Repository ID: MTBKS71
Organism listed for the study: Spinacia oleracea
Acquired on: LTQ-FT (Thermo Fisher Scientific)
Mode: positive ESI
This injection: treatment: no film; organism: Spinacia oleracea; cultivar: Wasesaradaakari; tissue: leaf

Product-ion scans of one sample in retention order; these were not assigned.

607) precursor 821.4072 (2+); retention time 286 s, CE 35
strong (>30%): 478.333 583.347 668.247 668.926 676.798 682.177 682.885 691.042 693.335 733.325 734.041 738.710 803.680 804.448 1133.470 1134.581 1169.458 1170.476 1226.445 1227.663 1246.505 1247.509

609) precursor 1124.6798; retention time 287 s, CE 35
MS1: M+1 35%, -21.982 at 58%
strong (>30%): 1065.501 1066.553
medium (5-30%): 994.592 995.594 1038.636 1105.665 1106.631
weak (<5%): 1037.575

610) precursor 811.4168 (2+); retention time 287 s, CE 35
strong (>30%): 680.108 736.276 737.009
medium (5-30%): 665.779 666.549 680.895 722.662 787.868 788.496 793.598 994.497 1065.477 1066.426 1164.577 1165.517 1166.535 1221.527 1222.461 1223.498
weak (<5%): 728.762 737.860 995.539

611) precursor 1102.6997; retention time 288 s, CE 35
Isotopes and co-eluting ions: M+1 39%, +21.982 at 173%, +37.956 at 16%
strong (>30%): 665.276 666.266 1044.401 1084.447
medium (5-30%): 339.020 485.168 486.231 487.352 504.159 505.304 536.269 607.329 608.276 633.322 647.099 648.256 745.335 892.374 893.387 971.271 989.306 1043.691

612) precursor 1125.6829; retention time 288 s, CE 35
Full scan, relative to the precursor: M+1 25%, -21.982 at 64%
strong (>30%): 1066.521 1067.541
medium (5-30%): 995.557 996.538 1038.469 1068.521 1106.557 1107.611
weak (<5%): 1039.629

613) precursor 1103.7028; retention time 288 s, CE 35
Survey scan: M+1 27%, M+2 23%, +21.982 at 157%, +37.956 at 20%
strong (>30%): 486.330 649.247 665.474 666.333 667.349 1045.242 1085.544
medium (5-30%): 372.365 476.729 485.255 487.150 488.102 536.193 538.048 599.618 607.412 608.493 637.982 648.362 874.232 875.715 892.917

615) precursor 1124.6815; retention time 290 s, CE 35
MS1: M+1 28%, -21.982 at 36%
strong (>30%): 1065.530 1066.538
medium (5-30%): 995.640 1038.575 1067.611 1105.584 1106.562
weak (<5%): 994.535

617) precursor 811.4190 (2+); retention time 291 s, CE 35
strong (>30%): 680.061 736.257 736.972
medium (5-30%): 666.065 680.920 722.542 787.598 788.468 793.049 1065.394 1066.382 1164.414 1165.561 1221.481 1222.526
weak (<5%): 666.831 723.409 727.675 737.882 793.969 994.447 1166.682

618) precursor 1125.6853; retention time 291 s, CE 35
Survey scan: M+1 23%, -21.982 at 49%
strong (>30%): 1066.520 1067.537
medium (5-30%): 996.562 1039.674 1068.595 1106.619 1107.588
weak (<5%): 995.584

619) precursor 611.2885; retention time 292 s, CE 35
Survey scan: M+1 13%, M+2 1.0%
strong (>30%): 397.231 398.223 448.224 449.185
medium (5-30%): 195.088 196.181 236.182 365.141 366.234 369.208 399.242 436.188 437.185 450.283 578.195 579.275
weak (<5%): 368.236 593.300

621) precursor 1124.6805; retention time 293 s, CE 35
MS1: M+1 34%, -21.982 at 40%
strong (>30%): 1065.632 1066.568 1106.554
medium (5-30%): 995.573 1038.592 1067.667 1105.595
weak (<5%): 994.495 1096.606

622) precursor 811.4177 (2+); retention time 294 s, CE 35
strong (>30%): 679.717 680.464 736.548
medium (5-30%): 666.042 666.992 722.611 727.657 737.372 788.154 793.138 794.009 1065.405 1066.477 1164.423 1165.463 1221.488 1222.501
weak (<5%): 994.351

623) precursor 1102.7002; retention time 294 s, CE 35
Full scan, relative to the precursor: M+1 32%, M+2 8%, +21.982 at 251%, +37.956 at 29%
strong (>30%): 665.234 666.306
medium (5-30%): 338.961 485.249 486.152 487.229 607.376 608.306 633.549 647.350 648.309 834.635 893.374 971.034 989.390 1044.493 1084.581
weak (<5%): 505.230 536.207 874.785 892.495 1043.862

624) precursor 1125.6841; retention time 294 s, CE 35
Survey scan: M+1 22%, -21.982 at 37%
strong (>30%): 1067.576
medium (5-30%): 996.509 1039.600 1066.707 1068.654 1107.645
weak (<5%): 1097.525

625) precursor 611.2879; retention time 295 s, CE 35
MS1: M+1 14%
strong (>30%): 398.245 448.159 449.162
medium (5-30%): 195.075 196.157 236.101 237.110 365.271 366.262 368.174 369.286 397.228 399.308 436.175 437.164 450.127 578.176 579.324
weak (<5%): 367.258

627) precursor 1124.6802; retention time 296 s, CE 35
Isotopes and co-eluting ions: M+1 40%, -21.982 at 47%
strong (>30%): 1065.545 1066.568
medium (5-30%): 995.536 1038.661 1105.563 1106.594
weak (<5%): 994.461 1067.655

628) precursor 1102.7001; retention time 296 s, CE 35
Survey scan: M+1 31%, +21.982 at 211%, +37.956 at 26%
strong (>30%): 665.315 666.337 1084.416
medium (5-30%): 339.183 485.343 486.216 487.314 514.380 607.257 608.379 632.305 647.245 648.336 834.549 892.431 893.448 1044.355
weak (<5%): 504.171 633.266 874.052 989.380

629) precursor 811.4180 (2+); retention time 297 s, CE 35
strong (>30%): 680.057 736.262 736.985
medium (5-30%): 666.132 666.955 680.982 722.386 723.000 727.704 788.101 793.116 994.432 1065.455 1066.435 1164.501 1165.477 1221.475 1222.413
weak (<5%): 793.855 995.435 1166.479

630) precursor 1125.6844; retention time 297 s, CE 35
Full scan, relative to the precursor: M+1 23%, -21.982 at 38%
strong (>30%): 1066.749 1067.572 1107.599
medium (5-30%): 996.514 1039.596 1068.584
weak (<5%): 1097.668 1106.498

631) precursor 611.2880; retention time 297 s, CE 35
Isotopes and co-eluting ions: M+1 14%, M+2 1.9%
strong (>30%): 397.243 398.240 448.186 449.159 578.235
medium (5-30%): 195.053 196.126 236.148 365.214 366.226 368.135 369.178 399.393 436.176 437.147 450.187 579.349
weak (<5%): 237.144

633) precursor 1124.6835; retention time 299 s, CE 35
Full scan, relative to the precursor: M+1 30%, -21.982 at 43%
strong (>30%): 1065.574 1066.548
medium (5-30%): 995.549 1038.624 1067.606 1105.568 1106.641

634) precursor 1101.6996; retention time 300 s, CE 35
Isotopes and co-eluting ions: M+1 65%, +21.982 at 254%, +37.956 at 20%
strong (>30%): 647.204 665.247
medium (5-30%): 391.263 485.292 486.255 504.136 607.173 632.284 892.254 1043.413 1083.583
weak (<5%): 339.211

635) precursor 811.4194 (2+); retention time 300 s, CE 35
strong (>30%): 680.044 736.538
medium (5-30%): 666.079 680.902 722.296 723.004 727.628 737.402 788.082 788.978 793.070 793.900 994.396 1065.375 1066.410 1164.450 1165.458 1221.479 1222.490
weak (<5%): 1166.550

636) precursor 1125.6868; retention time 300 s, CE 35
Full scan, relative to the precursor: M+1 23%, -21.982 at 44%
strong (>30%): 1067.567
medium (5-30%): 996.548 1039.627 1066.504 1068.524 1107.079 1107.693

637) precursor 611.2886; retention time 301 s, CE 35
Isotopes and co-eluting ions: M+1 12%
strong (>30%): 397.219 398.225 448.229 449.230
medium (5-30%): 195.182 196.155 236.279 365.191 366.287 368.261 369.206 399.343 436.173 437.164 450.304 578.265 579.308
weak (<5%): 237.236 593.230

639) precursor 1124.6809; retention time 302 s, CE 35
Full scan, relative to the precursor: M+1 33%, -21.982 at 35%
strong (>30%): 1066.594
medium (5-30%): 995.536 1065.587 1067.675 1105.684 1106.619
weak (<5%): 864.360 1038.520

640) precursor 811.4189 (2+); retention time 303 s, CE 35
strong (>30%): 680.023 736.553
medium (5-30%): 666.070 680.846 722.658 727.634 737.497 788.063 793.139 1065.425 1066.403 1164.435 1165.402 1221.478 1222.479
weak (<5%): 667.005 723.413 788.994 994.445 1166.420

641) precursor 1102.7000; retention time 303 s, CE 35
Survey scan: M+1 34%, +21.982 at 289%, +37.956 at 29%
strong (>30%): 486.236 665.256 666.269 1044.398 1084.532
medium (5-30%): 339.223 391.295 485.228 487.181 504.340 505.293 607.356 608.299 647.257 648.350 745.525 835.178 892.030 893.406 971.488 989.469 1043.746

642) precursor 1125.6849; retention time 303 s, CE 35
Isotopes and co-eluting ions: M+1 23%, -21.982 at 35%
strong (>30%): 1067.587
medium (5-30%): 996.109 1039.611 1066.697 1068.736 1107.059 1107.681
weak (<5%): 1097.574

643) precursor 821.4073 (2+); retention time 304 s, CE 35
strong (>30%): 478.271 668.500 682.277 691.491 733.544 804.021 1169.332 1170.490 1226.421 1227.492 1246.639
medium (5-30%): 677.282 693.417 717.021 724.766 739.075 747.577 798.825 962.426 1070.369 1133.396 1134.539

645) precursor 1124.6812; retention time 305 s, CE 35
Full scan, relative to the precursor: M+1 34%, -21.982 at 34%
strong (>30%): 1065.540 1066.559
medium (5-30%): 994.587 995.553 1038.571 1105.602 1106.598
weak (<5%): 1067.604

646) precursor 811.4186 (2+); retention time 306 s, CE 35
strong (>30%): 680.178 736.708
medium (5-30%): 665.631 666.294 667.095 680.947 722.761 723.543 737.368 788.398 793.218 793.900 1065.522 1066.458 1164.494 1165.465 1166.515 1221.501 1222.353
weak (<5%): 994.460

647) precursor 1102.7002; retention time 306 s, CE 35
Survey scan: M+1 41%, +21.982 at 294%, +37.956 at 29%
strong (>30%): 648.276 665.243 666.326 1044.389 1084.506
medium (5-30%): 485.189 486.193 487.266 504.281 505.297 514.297 599.148 607.287 608.195 647.410 891.677 892.560 989.465 1043.784 1074.576
weak (<5%): 340.188 391.345

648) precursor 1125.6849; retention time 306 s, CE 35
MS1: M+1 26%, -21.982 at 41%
strong (>30%): 1066.807 1067.625 1107.459
medium (5-30%): 996.644 1039.605 1068.674
weak (<5%): 995.665 1097.695

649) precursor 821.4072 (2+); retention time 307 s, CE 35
strong (>30%): 478.293 577.262 659.745 668.239 682.448 691.059 693.547 702.031 738.906 789.062 803.955 804.632 1070.368 1133.392 1134.326 1169.450 1170.524 1226.459 1227.363 1246.473
medium (5-30%): 668.860 798.884

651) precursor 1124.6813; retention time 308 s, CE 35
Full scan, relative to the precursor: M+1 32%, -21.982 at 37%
strong (>30%): 1065.529 1066.562
medium (5-30%): 995.525 1038.575 1067.527 1105.607 1106.575
weak (<5%): 864.416 994.479

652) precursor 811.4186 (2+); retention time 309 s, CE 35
strong (>30%): 680.129 736.830
medium (5-30%): 666.298 667.145 680.933 722.857 737.912 788.287 793.924 1065.364 1066.518 1164.487 1165.501 1222.333
weak (<5%): 1166.545

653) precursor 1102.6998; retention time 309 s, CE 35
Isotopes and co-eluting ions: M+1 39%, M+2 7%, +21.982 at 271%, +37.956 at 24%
strong (>30%): 647.198 665.184 666.197 1084.448
medium (5-30%): 339.047 391.201 485.350 486.224 487.146 607.613 633.064 648.205 892.308 893.208 971.401 1043.645 1044.336
weak (<5%): 745.361 834.362 988.723 989.548

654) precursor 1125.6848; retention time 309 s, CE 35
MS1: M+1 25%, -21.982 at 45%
strong (>30%): 1066.689 1067.571
medium (5-30%): 995.424 996.476 1039.608 1106.756 1107.639
weak (<5%): 1065.855 1068.705

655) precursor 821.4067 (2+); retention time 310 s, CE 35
strong (>30%): 478.297 668.290 676.788 682.402 725.032 733.704 738.690 804.115 962.263 1070.420 1133.501 1169.424 1226.348 1227.395 1246.486 1247.602
medium (5-30%): 396.258 648.416 668.947 680.391 757.255 799.153

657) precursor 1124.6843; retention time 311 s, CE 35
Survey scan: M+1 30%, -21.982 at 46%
strong (>30%): 1065.712 1066.584
medium (5-30%): 995.589 1038.549 1067.569 1106.560

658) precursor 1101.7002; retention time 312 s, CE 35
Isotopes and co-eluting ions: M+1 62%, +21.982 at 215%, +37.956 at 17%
strong (>30%): 665.225
medium (5-30%): 339.124 485.321 486.313 607.345 632.311 647.190 891.370 1043.323 1083.597
weak (<5%): 504.199 892.263

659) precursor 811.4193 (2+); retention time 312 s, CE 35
strong (>30%): 680.039 736.562
medium (5-30%): 666.090 667.011 680.998 722.284 723.014 727.892 737.459 787.762 788.472 793.120 1065.406 1066.476 1164.507 1165.531 1166.500 1221.455 1222.495
weak (<5%): 793.904 994.395

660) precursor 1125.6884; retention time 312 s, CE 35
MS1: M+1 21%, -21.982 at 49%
strong (>30%): 1066.541 1067.586
medium (5-30%): 996.554 1039.623 1068.564 1106.813 1107.626

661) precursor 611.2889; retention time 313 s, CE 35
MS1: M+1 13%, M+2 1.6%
strong (>30%): 397.273 398.231 448.174 449.166
medium (5-30%): 195.121 196.137 236.168 365.230 366.240 369.145 399.312 436.156 437.126 450.165 578.206 579.319
weak (<5%): 368.184

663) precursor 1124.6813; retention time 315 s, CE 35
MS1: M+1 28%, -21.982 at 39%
strong (>30%): 1065.581 1066.596
medium (5-30%): 994.604 995.548 1105.566 1106.585
weak (<5%): 1038.553 1067.617

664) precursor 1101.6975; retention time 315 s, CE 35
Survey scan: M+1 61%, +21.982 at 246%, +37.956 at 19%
strong (>30%): 665.211
medium (5-30%): 485.183 486.104 607.220 647.280 1043.367 1083.504
weak (<5%): 391.330 834.201 892.274

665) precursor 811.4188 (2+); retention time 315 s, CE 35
strong (>30%): 680.228 736.935
medium (5-30%): 658.160 666.485 681.064 722.839 728.023 788.297 1066.468 1164.733 1165.525 1166.509 1222.455
weak (<5%): 665.852 723.555 789.135 1065.407

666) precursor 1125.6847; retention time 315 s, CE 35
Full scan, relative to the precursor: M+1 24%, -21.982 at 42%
strong (>30%): 1066.715 1067.632
medium (5-30%): 995.648 996.533 1039.679 1065.793 1068.617 1106.661 1107.603
weak (<5%): 1038.600

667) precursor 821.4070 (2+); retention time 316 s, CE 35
strong (>30%): 478.339 583.430 668.584 676.766 682.596 739.039 799.174 803.917 804.606 1070.609 1133.476 1169.434 1226.405 1227.466 1246.449
medium (5-30%): 421.315 648.326 659.607 702.108 733.276 962.520 1059.428

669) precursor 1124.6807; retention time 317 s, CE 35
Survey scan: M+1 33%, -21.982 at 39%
strong (>30%): 1065.539 1066.551 1106.557
medium (5-30%): 995.540 1038.553 1067.456 1105.480
weak (<5%): 1096.596

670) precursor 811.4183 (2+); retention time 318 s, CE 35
strong (>30%): 680.445 736.592
medium (5-30%): 666.080 679.735 722.582 727.626 737.427 787.737 788.481 793.024 995.421 1065.365 1066.451 1164.513 1165.470 1221.468 1222.452
weak (<5%): 308.252 666.973 723.483 793.978 994.405

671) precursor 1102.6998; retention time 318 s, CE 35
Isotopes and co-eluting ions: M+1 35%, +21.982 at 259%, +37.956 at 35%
strong (>30%): 665.286 666.349 1044.296
medium (5-30%): 339.230 485.298 486.274 607.322 608.274 647.470 648.422 892.195 893.322 1084.076 1084.677
weak (<5%): 372.392 504.183 505.494 599.425 620.429 638.381 874.801 1043.443

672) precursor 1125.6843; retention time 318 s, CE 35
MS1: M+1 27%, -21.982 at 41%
strong (>30%): 1066.865 1067.607 1107.569
medium (5-30%): 996.584 1039.585 1066.047 1068.631 1106.488

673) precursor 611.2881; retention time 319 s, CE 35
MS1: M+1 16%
strong (>30%): 397.183 398.216 448.222 449.199
medium (5-30%): 195.089 196.112 236.125 365.233 366.228 368.256 369.322 399.312 436.299 437.274 450.283 578.196 579.248
weak (<5%): 593.301

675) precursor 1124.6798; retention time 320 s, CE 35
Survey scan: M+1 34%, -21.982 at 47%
strong (>30%): 1065.684 1066.564
medium (5-30%): 995.570 1038.567 1067.624 1105.743 1106.609
weak (<5%): 864.519

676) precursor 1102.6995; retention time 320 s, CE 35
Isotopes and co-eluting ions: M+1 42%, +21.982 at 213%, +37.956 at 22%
strong (>30%): 648.309 665.314 666.237 1084.543
medium (5-30%): 339.328 485.526 486.306 504.273 514.385 607.259 608.336 647.322 892.487 893.394 971.417 1043.863 1044.529
weak (<5%): 487.206 599.475

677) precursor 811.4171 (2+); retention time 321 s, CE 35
strong (>30%): 680.130 736.655
medium (5-30%): 666.167 680.991 722.674 737.481 788.216 793.195 1065.444 1066.434 1164.401 1165.418 1166.609 1221.496 1222.548
weak (<5%): 723.491 727.679 788.845 793.958

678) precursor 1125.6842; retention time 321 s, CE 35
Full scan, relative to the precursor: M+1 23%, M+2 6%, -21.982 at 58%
strong (>30%): 1067.577
medium (5-30%): 996.556 1039.567 1066.759 1068.562 1107.589
weak (<5%): 865.395

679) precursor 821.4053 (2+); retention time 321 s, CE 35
strong (>30%): 478.333 668.272 669.035 676.891 677.533 682.358 690.948 702.177 733.608 739.118 756.696 799.660 804.257 962.459 1133.442 1134.599 1169.357 1170.490 1226.350 1227.601 1246.468 1247.500

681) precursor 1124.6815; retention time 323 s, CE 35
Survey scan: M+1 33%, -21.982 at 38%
strong (>30%): 1065.576 1066.587
medium (5-30%): 994.550 995.586 1038.641 1105.628 1106.583
weak (<5%): 1037.629

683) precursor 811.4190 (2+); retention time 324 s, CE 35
strong (>30%): 666.097 680.008 736.232 736.985 1164.456
medium (5-30%): 680.901 722.540 723.370 728.101 787.742 788.522 793.102 793.962 994.454 1065.431 1066.419 1165.459 1166.481 1221.492 1222.533
weak (<5%): 308.203 995.441

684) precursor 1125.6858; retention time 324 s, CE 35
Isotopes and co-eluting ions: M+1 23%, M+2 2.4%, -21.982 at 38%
strong (>30%): 1066.776 1067.644
medium (5-30%): 996.564 1039.654 1068.581 1106.741 1107.611
